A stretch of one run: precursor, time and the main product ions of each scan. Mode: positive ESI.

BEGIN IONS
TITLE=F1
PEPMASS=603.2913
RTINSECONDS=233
210.117 4
212.124 4
219.138 4
261.106 20
262.116 7
365.135 100
366.142 28
367.150 8
412.897 4
585.377 4
END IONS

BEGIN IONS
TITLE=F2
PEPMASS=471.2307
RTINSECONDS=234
117.069 8
133.067 7
233.078 17
235.071 7
261.108 31
262.111 12
293.211 7
309.149 100
310.152 20
471.227 11
END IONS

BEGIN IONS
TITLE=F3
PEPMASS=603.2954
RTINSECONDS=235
131.088 9
141.071 9
167.068 14
185.958 11
261.110 32
335.183 10
365.135 100
366.136 21
379.904 9
556.498 10
END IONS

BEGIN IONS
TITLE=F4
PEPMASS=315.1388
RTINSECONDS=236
105.034 27
149.061 100
150.064 15
187.114 7
189.997 7
212.104 7
212.200 80
213.205 18
217.058 8
255.163 12
END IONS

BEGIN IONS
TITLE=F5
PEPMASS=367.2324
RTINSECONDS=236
365.136 100
365.206 6
END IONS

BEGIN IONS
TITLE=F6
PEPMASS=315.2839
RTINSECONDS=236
105.032 11
149.060 55
150.060 12
212.201 100
213.204 21
END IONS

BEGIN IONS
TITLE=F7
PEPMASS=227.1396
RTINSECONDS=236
105.032 97
109.105 64
127.107 62
131.060 67
135.120 67
149.063 100
171.029 74
183.154 64
209.186 62
212.052 62
END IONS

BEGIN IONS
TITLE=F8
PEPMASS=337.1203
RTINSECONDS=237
105.035 48
120.085 48
121.109 57
183.059 52
219.067 50
222.085 59
318.141 54
334.213 59
335.184 89
335.220 100
END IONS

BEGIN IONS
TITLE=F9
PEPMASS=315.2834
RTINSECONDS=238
105.034 29
126.098 7
130.063 6
136.083 7
149.060 100
149.127 7
150.062 17
195.104 7
212.202 11
250.195 7
END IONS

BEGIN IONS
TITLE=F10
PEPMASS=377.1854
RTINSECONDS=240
105.033 8
160.989 5
197.013 8
209.066 7
237.042 6
258.101 100
259.104 13
295.084 14
313.099 6
375.184 6
END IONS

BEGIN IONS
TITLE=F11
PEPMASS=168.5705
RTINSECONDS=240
91.055 46
97.028 22
99.043 33
105.033 76
107.085 100
111.044 47
125.098 81
135.079 71
157.054 43
166.056 28
END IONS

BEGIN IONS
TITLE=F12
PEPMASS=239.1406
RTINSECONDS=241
105.034 73
163.075 100
164.079 17
END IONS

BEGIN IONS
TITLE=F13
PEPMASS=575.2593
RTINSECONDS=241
193.088 7
195.063 6
261.111 39
262.109 16
337.104 100
338.105 25
340.071 5
358.071 6
365.133 11
519.347 6
END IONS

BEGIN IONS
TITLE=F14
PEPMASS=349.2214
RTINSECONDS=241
119.017 60
163.073 58
168.059 58
171.102 82
180.109 60
190.126 60
269.189 68
273.168 65
313.169 65
347.178 100
END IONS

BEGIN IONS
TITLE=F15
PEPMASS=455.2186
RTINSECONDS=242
99.045 40
169.136 43
177.054 40
252.079 42
252.126 52
261.109 100
262.112 57
375.207 43
452.265 67
453.257 48
END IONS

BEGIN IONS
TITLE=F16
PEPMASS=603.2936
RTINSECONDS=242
261.112 16
262.112 6
263.052 4
343.186 4
365.136 100
366.141 26
367.139 5
END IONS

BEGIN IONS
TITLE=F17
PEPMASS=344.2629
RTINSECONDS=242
105.034 39
106.036 15
107.051 12
107.087 13
163.075 100
164.080 15
223.129 10
233.183 13
291.196 12
309.195 11
END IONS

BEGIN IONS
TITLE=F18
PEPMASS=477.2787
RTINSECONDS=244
105.033 48
106.036 8
117.091 20
163.075 100
164.079 12
239.128 67
240.131 13
END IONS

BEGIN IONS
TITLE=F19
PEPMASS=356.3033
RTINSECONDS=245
91.058 30
105.033 69
137.095 32
163.074 100
201.113 29
249.152 46
273.187 38
337.109 29
354.193 31
354.233 75
END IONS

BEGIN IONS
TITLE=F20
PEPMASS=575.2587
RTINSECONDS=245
123.076 8
221.131 5
261.110 61
262.115 11
335.182 13
337.104 100
338.108 17
365.135 17
389.062 7
458.749 6
END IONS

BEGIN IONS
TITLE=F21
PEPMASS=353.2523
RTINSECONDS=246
129.069 49
135.115 49
150.132 53
165.091 55
171.099 49
185.825 49
258.100 47
299.161 47
351.179 71
351.218 100
END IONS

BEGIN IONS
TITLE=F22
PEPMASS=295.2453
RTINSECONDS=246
125.096 32
135.119 21
147.116 43
151.112 49
165.124 22
171.100 26
189.109 18
259.205 18
277.216 100
278.220 35
END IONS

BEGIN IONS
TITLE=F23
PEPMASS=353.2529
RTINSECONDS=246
107.083 23
131.112 21
229.076 22
253.204 27
297.125 21
299.161 21
331.732 22
335.215 39
336.216 26
351.210 100
END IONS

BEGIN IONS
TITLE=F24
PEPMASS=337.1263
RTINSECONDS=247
153.094 60
166.065 53
183.014 41
229.145 41
233.150 38
240.972 52
247.085 38
256.120 43
281.962 38
335.183 100
END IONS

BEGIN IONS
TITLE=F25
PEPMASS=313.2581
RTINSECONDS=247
105.033 43
109.102 26
135.115 24
149.060 100
149.138 24
155.106 29
276.205 19
277.217 76
278.220 30
295.226 32
END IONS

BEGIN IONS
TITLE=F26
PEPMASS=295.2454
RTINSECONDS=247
121.098 15
125.096 14
135.115 17
149.133 16
151.112 31
163.107 17
171.115 14
241.194 17
277.217 100
278.220 35
END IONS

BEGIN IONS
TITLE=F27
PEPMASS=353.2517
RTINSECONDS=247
99.043 28
151.110 24
174.059 32
194.106 25
195.149 31
211.060 31
255.116 26
267.076 24
335.221 38
351.215 100
END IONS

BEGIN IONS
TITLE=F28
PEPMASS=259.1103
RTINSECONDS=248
106.030 38
117.001 43
117.092 69
142.072 41
164.078 100
166.057 52
173.147 48
215.013 40
226.148 41
240.173 41
END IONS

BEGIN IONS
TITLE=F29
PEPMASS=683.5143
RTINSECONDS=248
105.073 15
191.106 14
333.170 11
351.221 19
353.228 100
354.235 17
365.134 21
409.482 13
422.258 11
525.305 12
END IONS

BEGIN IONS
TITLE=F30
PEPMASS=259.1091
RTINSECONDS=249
99.080 50
111.116 46
113.061 44
151.113 46
163.072 68
164.079 100
172.948 44
183.092 46
184.081 58
200.164 46
END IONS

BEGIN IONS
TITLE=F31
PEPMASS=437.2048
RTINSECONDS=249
101.065 16
129.058 16
142.074 16
155.101 16
167.104 23
295.230 20
331.117 17
377.159 32
435.169 23
435.269 100
END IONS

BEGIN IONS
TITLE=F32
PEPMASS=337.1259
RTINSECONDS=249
97.029 50
110.073 54
127.107 52
161.025 50
191.115 48
201.153 54
250.119 66
271.190 52
335.181 100
335.216 68
END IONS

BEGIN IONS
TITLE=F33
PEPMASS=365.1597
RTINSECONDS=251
142.093 66
142.117 68
222.120 63
243.097 100
244.081 66
281.212 59
296.033 66
340.657 78
341.089 80
363.217 66
END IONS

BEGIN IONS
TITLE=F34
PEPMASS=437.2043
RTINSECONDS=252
178.069 22
293.137 24
295.154 24
317.147 23
377.155 100
378.164 41
403.217 22
419.216 22
435.238 48
435.268 93
END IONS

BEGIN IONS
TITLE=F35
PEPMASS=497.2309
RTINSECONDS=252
117.070 7
121.067 5
196.086 5
209.158 5
259.094 13
261.109 100
262.119 20
432.183 5
437.177 5
461.315 7
END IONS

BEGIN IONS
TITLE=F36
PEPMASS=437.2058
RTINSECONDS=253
105.071 15
235.133 26
236.132 16
240.176 16
293.144 21
317.134 28
377.156 100
378.159 24
435.209 17
435.272 46
END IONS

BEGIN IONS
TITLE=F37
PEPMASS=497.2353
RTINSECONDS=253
259.094 100
260.100 13
261.110 64
262.110 19
295.167 4
337.107 5
348.099 4
443.299 5
445.288 6
471.986 4
END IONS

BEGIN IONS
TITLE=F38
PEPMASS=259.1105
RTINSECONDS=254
99.041 63
113.985 63
127.074 65
137.058 88
142.074 56
164.079 100
189.042 56
199.183 58
211.109 58
228.219 60
END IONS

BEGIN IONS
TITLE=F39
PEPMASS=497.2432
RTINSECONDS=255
109.068 6
259.094 41
260.098 9
261.108 100
262.112 17
283.146 7
309.153 6
437.181 7
494.251 10
495.289 9
END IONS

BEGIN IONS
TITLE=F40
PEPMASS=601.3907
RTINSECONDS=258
107.049 100
119.102 11
155.093 9
189.133 12
261.109 38
283.169 84
284.177 14
365.136 91
366.138 27
599.271 9
END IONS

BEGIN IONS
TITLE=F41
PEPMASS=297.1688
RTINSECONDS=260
105.071 7
107.049 100
108.054 11
123.113 6
133.065 10
134.065 5
224.126 4
234.853 5
280.195 6
END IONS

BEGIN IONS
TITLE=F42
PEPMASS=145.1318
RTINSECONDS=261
103.075 100
105.072 15
109.101 55
115.073 35
116.081 19
117.093 76
118.093 14
121.091 16
122.018 15
127.116 19
END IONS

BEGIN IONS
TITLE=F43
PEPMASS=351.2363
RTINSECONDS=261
107.085 42
196.138 41
225.031 41
235.021 41
267.092 41
272.015 44
335.217 42
348.091 39
349.199 100
349.272 41
END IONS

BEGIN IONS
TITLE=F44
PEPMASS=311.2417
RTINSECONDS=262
93.067 19
113.097 18
139.113 16
151.112 29
159.116 21
275.202 31
277.215 14
291.194 19
293.210 100
294.216 18
END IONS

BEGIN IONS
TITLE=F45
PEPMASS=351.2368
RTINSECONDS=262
123.044 19
158.192 23
195.101 20
217.158 19
241.111 19
245.153 23
266.722 21
315.208 20
346.002 20
349.199 100
END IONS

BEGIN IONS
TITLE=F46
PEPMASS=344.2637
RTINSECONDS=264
105.034 34
121.102 12
163.075 100
164.076 44
169.086 11
171.106 14
211.133 23
293.208 25
329.194 11
342.193 11
END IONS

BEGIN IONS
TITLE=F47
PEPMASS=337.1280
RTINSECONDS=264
94.078 87
103.053 80
109.105 100
133.064 77
163.073 80
261.179 80
269.145 87
290.130 90
295.083 80
335.186 90
END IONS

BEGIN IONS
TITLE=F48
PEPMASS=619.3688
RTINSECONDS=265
124.081 26
163.063 31
203.055 32
255.231 39
277.185 20
365.106 22
366.109 23
457.276 100
458.272 31
617.320 23
END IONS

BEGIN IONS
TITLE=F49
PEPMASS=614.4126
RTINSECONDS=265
163.062 26
219.213 9
255.232 100
256.234 21
273.243 43
274.252 8
293.177 8
324.170 9
337.102 9
435.290 11
END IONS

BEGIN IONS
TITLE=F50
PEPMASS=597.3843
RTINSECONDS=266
163.060 17
237.222 13
255.231 100
256.235 15
273.241 14
360.098 7
383.154 7
398.660 7
554.141 7
595.345 14
END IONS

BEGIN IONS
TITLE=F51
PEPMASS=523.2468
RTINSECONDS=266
131.087 58
151.076 40
209.151 42
261.112 43
480.494 39
498.490 42
507.508 48
520.308 41
521.281 100
521.334 86
END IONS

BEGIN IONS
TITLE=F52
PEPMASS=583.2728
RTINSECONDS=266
143.084 55
146.096 76
168.104 62
212.136 53
243.160 59
261.110 62
345.152 60
349.189 53
510.369 57
581.372 100
END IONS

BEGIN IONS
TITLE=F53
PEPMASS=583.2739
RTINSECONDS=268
124.084 64
133.086 92
146.088 60
199.127 56
221.135 100
261.157 68
387.204 60
419.712 60
580.362 64
581.363 58
END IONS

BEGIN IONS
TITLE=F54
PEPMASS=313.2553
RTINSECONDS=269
105.033 30
109.099 12
130.051 22
133.103 17
149.059 100
191.145 11
275.199 12
277.216 15
295.230 23
296.234 12
END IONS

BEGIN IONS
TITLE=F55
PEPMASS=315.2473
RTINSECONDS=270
105.034 40
129.060 10
130.051 12
149.060 100
150.063 9
163.070 9
251.196 9
277.211 28
281.169 10
295.224 13
END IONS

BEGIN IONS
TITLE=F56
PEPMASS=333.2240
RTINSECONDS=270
105.033 25
129.065 7
145.064 7
149.059 100
150.063 17
153.124 7
171.135 7
192.103 8
237.212 7
287.164 7
END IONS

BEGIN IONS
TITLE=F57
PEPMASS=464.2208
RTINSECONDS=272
105.034 29
149.022 39
149.060 100
150.064 13
193.084 31
194.088 11
237.076 36
341.101 33
342.103 13
461.250 15
END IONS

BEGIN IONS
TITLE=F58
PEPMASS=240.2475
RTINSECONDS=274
95.082 10
105.034 100
137.099 10
156.083 12
163.075 99
164.077 44
178.034 9
186.088 9
219.134 10
227.094 10
END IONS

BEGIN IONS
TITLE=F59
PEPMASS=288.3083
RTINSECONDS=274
106.085 100
109.061 31
124.048 31
159.121 35
160.083 36
211.172 31
227.165 28
235.200 28
265.130 30
282.153 31
END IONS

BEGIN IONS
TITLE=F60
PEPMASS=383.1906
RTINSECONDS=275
106.040 41
165.130 39
205.157 45
209.153 64
222.087 56
323.151 100
337.098 39
361.132 39
381.125 47
381.189 50
END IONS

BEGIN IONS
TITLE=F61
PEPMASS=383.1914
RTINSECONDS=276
91.052 30
121.102 27
125.099 26
171.125 34
311.168 32
313.142 27
323.146 100
324.152 27
348.225 28
381.131 32
END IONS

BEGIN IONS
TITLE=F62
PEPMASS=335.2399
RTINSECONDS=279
149.059 100
150.065 52
227.147 32
232.093 32
239.968 36
311.081 31
324.202 30
325.137 32
333.166 32
333.201 47
END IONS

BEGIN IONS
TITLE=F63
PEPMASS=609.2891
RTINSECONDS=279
163.058 62
175.091 54
199.121 50
228.053 48
269.249 100
365.128 81
387.197 54
455.284 54
607.328 62
607.408 81
END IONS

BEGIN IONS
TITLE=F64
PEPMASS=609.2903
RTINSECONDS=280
119.085 22
163.063 26
233.226 19
251.238 24
265.141 17
269.247 100
355.205 15
369.163 24
387.162 15
516.275 16
END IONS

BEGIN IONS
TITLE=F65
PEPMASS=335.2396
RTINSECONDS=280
106.038 54
109.067 52
149.061 62
150.067 64
163.058 66
235.100 58
275.156 54
295.230 54
328.185 54
333.203 100
END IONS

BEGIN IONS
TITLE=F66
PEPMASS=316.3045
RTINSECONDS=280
105.033 41
106.034 8
149.061 100
150.062 13
250.259 7
262.192 8
279.193 8
280.266 19
281.264 6
289.156 6
END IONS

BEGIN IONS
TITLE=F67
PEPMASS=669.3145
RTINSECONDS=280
91.050 88
129.070 93
147.116 71
169.095 100
172.125 74
283.161 83
353.196 86
357.205 93
560.313 81
667.263 81
END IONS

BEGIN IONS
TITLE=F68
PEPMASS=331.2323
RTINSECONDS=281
105.036 16
125.096 30
149.059 100
150.062 29
171.102 72
189.112 29
190.113 11
277.176 12
279.195 18
295.223 12
END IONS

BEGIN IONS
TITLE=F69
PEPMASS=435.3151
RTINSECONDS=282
95.060 32
109.100 20
121.039 100
139.050 89
294.144 20
417.273 34
418.264 26
419.228 25
433.184 23
433.247 36
END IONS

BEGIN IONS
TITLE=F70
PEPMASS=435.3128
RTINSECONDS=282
139.049 100
149.135 42
179.102 28
335.169 28
417.273 28
418.274 31
431.176 36
433.184 31
433.233 39
433.262 62
END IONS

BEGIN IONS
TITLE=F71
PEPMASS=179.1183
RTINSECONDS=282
103.058 36
104.055 42
105.031 84
106.073 49
117.071 69
123.043 75
129.019 42
161.098 100
162.097 44
164.065 53
END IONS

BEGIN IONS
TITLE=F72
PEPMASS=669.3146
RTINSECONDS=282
155.084 67
157.097 76
163.078 100
169.099 63
261.109 71
273.148 59
430.189 74
523.715 61
667.259 61
667.352 69
END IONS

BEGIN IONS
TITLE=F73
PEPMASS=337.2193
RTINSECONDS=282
160.992 23
176.071 38
190.093 20
190.837 19
222.070 21
257.072 19
301.187 29
314.054 21
335.188 33
335.219 100
END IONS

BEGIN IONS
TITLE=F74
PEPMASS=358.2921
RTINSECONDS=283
105.033 28
106.034 12
159.031 8
159.075 27
163.076 100
164.079 22
225.171 8
275.169 9
341.242 17
356.281 9
END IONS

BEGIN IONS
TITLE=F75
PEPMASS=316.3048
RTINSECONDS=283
105.034 33
149.060 71
150.063 9
197.192 8
214.219 6
250.251 17
262.254 7
280.263 100
281.267 35
298.274 11
END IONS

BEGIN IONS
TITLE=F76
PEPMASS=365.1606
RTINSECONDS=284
123.053 91
135.078 74
149.130 74
192.977 74
202.112 74
213.110 74
251.164 68
272.179 82
329.140 100
330.252 71
END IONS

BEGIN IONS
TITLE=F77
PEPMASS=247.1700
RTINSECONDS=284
89.026 12
99.009 29
117.019 37
135.028 15
145.085 100
146.091 21
173.080 14
191.093 17
201.149 12
245.261 23
END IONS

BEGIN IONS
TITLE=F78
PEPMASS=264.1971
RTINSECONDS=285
117.017 16
135.029 14
135.088 13
145.086 100
146.091 13
191.091 22
201.149 13
247.152 14
249.183 12
262.112 27
END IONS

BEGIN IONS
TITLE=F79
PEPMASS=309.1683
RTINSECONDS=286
107.045 63
147.043 72
149.062 69
185.093 55
193.121 59
229.085 49
235.072 64
255.099 100
277.126 58
289.177 52
END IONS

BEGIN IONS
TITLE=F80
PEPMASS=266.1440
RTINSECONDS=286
145.084 100
173.045 27
201.152 30
209.063 23
220.148 23
225.147 23
233.111 23
247.154 86
251.167 23
257.114 25
END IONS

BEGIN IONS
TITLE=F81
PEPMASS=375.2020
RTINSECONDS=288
143.085 46
159.113 52
207.104 50
249.108 46
293.222 46
309.123 48
323.229 63
341.192 100
373.154 65
373.198 52
END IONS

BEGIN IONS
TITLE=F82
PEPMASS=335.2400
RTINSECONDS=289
119.085 47
149.063 63
150.063 100
201.172 32
261.128 34
281.165 37
281.198 34
288.228 45
298.275 29
333.203 80
END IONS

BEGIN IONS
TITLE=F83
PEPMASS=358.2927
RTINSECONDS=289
105.033 39
153.088 16
159.077 23
163.076 100
164.082 17
183.172 16
240.139 12
274.177 11
341.191 16
341.242 18
END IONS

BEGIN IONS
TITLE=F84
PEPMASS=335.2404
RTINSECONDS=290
149.062 54
150.062 15
163.066 14
169.069 13
236.187 13
259.162 12
288.201 15
288.235 12
319.191 15
333.201 100
END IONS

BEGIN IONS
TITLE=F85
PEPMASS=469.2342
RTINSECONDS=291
105.069 23
145.100 32
237.150 33
261.109 61
293.142 22
333.679 24
409.183 100
432.303 21
467.191 22
467.255 28
END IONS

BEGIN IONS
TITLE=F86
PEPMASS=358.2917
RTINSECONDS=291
91.052 8
105.033 25
106.036 13
154.063 8
159.076 9
163.076 100
164.078 20
177.091 11
251.174 8
341.245 20
END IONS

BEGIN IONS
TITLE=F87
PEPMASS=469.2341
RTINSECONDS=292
105.069 22
107.102 18
119.089 29
147.118 40
261.107 59
349.166 29
389.204 22
409.182 100
410.184 39
432.241 20
END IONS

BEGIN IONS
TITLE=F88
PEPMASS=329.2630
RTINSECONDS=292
98.984 13
105.034 27
109.100 25
129.066 14
130.050 46
147.076 28
149.060 100
275.195 18
293.213 39
311.221 30
END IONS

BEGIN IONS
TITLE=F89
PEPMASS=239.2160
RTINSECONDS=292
105.034 50
106.037 13
107.088 7
109.103 7
133.101 14
153.067 7
161.000 7
163.073 100
173.951 7
196.119 8
END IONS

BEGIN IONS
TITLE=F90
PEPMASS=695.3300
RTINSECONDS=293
111.047 54
137.103 56
337.096 54
351.210 93
353.226 69
365.142 94
379.202 96
516.243 72
691.383 65
693.403 100
END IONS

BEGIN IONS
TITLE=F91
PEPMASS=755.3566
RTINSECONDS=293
105.075 96
143.081 74
183.111 75
195.109 85
253.155 100
331.160 58
335.158 60
532.645 64
614.303 62
753.305 72
END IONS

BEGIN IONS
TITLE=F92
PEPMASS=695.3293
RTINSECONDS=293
169.113 62
183.119 72
193.097 77
298.175 70
337.099 79
350.205 100
351.206 83
379.210 66
391.749 66
692.469 81
END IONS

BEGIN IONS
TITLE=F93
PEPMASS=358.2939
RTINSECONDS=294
105.033 30
113.070 27
115.086 17
159.076 100
160.080 13
163.075 66
183.175 9
185.183 9
341.243 88
342.243 24
END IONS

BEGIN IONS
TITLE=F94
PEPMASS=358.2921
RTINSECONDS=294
105.034 23
113.071 10
129.108 7
159.077 100
163.075 94
164.080 9
183.176 11
323.239 13
341.242 59
342.243 21
END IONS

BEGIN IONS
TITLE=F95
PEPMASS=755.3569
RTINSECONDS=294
129.070 54
132.092 54
133.098 46
167.086 72
192.089 58
195.114 65
196.123 57
253.153 100
455.205 55
614.280 57
END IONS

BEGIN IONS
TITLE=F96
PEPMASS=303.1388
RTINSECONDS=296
127.071 74
137.099 71
155.103 74
181.053 100
199.071 82
209.080 79
267.047 74
283.169 91
285.150 79
287.204 100
END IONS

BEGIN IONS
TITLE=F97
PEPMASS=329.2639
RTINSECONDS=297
121.101 13
129.065 37
130.050 58
147.076 67
149.058 100
183.173 35
200.197 19
265.215 24
277.219 13
293.212 13
END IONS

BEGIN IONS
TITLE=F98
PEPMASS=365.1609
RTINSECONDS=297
121.107 22
127.084 20
156.068 20
157.098 26
204.051 23
212.121 25
228.144 20
229.196 19
330.213 20
348.250 100
END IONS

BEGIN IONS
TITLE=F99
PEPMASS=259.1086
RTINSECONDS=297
105.033 87
143.071 51
151.074 55
164.082 57
206.089 55
209.152 51
215.136 79
230.085 55
250.056 55
257.251 100
END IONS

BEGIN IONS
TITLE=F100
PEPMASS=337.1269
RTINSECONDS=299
99.082 33
105.035 31
121.102 32
130.070 38
166.091 37
277.222 28
299.671 30
317.167 33
335.178 42
335.219 100
END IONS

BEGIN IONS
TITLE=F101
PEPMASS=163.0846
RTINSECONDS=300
105.033 100
106.038 13
133.098 6
139.017 7
145.019 5
147.102 8
END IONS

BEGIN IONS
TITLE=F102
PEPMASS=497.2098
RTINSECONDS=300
160.987 21
241.166 17
254.189 17
261.108 100
305.134 17
369.199 19
387.256 18
400.312 22
476.268 18
495.306 24
END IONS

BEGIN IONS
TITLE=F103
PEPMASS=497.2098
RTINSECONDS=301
123.080 19
123.119 16
261.111 100
262.122 17
318.162 16
340.161 17
461.282 16
479.292 25
495.224 16
495.299 18
END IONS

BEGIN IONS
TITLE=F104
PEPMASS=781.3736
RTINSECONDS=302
117.071 71
129.068 100
133.062 83
462.953 79
475.777 74
480.957 74
539.315 71
574.359 71
609.628 79
644.054 76
END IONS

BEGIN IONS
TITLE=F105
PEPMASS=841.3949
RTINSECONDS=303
141.071 78
179.113 62
224.104 56
339.191 100
339.772 68
361.179 72
437.203 66
681.298 66
793.284 58
823.438 62
END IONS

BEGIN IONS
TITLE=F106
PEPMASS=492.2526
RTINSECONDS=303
105.033 29
117.091 41
118.094 12
149.059 100
150.064 15
193.047 10
193.085 18
211.097 10
341.102 31
342.100 10
END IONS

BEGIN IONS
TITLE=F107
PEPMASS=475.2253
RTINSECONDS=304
105.034 44
149.020 10
149.059 100
150.064 19
173.136 10
193.086 40
312.668 10
341.101 19
473.269 11
473.313 11
END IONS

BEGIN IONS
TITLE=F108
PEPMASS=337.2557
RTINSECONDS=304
105.032 20
135.081 19
163.075 21
177.099 20
182.076 20
267.063 19
268.961 24
273.154 24
313.171 21
335.218 100
END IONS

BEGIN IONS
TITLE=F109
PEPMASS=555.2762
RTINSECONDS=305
117.070 43
131.086 100
143.109 50
145.101 84
227.169 41
341.240 36
495.220 53
539.344 38
553.228 52
553.297 45
END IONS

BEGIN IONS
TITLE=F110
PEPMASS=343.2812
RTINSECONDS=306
105.033 35
130.049 19
147.076 28
163.076 100
164.077 13
165.090 8
211.136 10
214.217 8
229.140 12
307.181 8
END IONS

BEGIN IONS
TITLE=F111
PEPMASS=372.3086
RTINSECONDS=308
113.071 14
159.076 86
160.079 11
176.102 5
197.188 9
209.112 6
235.082 5
337.248 6
355.257 100
356.259 14
END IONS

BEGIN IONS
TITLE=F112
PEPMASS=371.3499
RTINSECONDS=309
159.077 4
268.264 100
269.267 26
270.274 8
355.257 6
END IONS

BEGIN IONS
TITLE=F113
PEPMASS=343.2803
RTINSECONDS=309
105.033 38
129.066 60
130.050 97
131.057 11
147.076 55
163.075 100
179.177 13
209.117 10
214.217 13
325.246 20
END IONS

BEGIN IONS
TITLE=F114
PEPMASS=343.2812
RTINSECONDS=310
105.034 45
117.082 9
129.066 46
130.050 50
147.075 14
163.075 100
212.061 12
214.218 16
325.241 9
326.230 13
END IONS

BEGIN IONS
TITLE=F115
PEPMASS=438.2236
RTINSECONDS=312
122.071 40
143.104 33
233.153 37
267.086 36
269.140 32
335.072 32
345.233 33
417.276 68
435.286 100
436.276 54
END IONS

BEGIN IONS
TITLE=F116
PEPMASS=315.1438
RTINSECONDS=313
105.032 24
105.068 7
125.099 7
149.059 100
150.064 9
173.136 7
277.212 15
279.239 12
280.231 9
295.188 12
END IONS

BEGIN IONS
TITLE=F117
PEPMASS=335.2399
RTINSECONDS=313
105.035 51
149.060 96
150.062 81
224.080 57
249.152 51
275.116 62
280.228 70
315.158 74
315.201 53
333.206 100
END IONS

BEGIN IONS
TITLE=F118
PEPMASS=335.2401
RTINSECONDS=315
105.031 65
149.056 100
151.076 68
159.116 60
197.123 62
262.221 72
277.705 65
285.106 62
294.714 65
333.165 92
END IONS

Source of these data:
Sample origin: Homo sapiens
Instrument: maXis
Material: skin swab
Study: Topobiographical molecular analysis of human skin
